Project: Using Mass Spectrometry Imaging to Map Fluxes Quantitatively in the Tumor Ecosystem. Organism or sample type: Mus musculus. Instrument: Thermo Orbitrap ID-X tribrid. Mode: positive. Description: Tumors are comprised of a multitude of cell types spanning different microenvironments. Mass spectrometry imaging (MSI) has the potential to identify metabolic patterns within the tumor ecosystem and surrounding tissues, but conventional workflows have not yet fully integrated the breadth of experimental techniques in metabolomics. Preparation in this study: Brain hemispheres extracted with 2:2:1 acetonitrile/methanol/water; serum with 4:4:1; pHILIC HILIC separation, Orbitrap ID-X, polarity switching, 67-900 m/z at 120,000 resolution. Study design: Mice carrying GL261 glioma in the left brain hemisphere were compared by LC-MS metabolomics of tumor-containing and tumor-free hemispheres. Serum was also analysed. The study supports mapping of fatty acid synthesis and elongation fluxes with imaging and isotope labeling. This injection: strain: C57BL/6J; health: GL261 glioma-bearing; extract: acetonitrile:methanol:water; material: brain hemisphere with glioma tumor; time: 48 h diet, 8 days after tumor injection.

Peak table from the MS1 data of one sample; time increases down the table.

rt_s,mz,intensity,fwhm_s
23,173.477,5.1e3,12
35,81.044,4.7e4,9
35,122.095,2.8e4,8
35,88.112,1.2e4,8
35,105.044,7.7e3,8
35,118.065,6.4e3,8
35,130.086,4.5e3,9
37,144.982,6.7e4,8
37,171.113,5.1e4,9
37,93.040,4.6e4,16
37,105.045,4.6e4,19
37,104.037,3.9e4,28
37,127.073,2.5e4,8
37,104.071,2.5e4,8
37,136.062,1.7e4,9
37,190.107,1.4e4,8
37,202.180,1.1e4,9
37,93.045,9.3e3,8
37,116.143,9.0e3,9
37,104.036,7.0e3,9
37,90.021,6.8e3,8
37,123.964,6.5e3,8
37,241.155,5.7e3,8
37,163.133,5.0e3,8
37,118.123,4.8e3,8
37,195.123,4.8e3,8
39,239.139,5.4e4,9
39,194.084,3.7e4,9
39,79.041,3.0e4,7
39,665.583,2.4e4,7
39,268.104,1.1e4,9
39,133.063,1.1e4,7
39,199.180,7.8e3,9
39,576.410,7.4e3,7
39,305.303,6.2e3,9
39,193.133,5.4e3,8
39,131.118,4.2e3,9
39,149.023,2.8e3,9
41,385.274,6.3e4,7
41,860.542,6.1e4,7
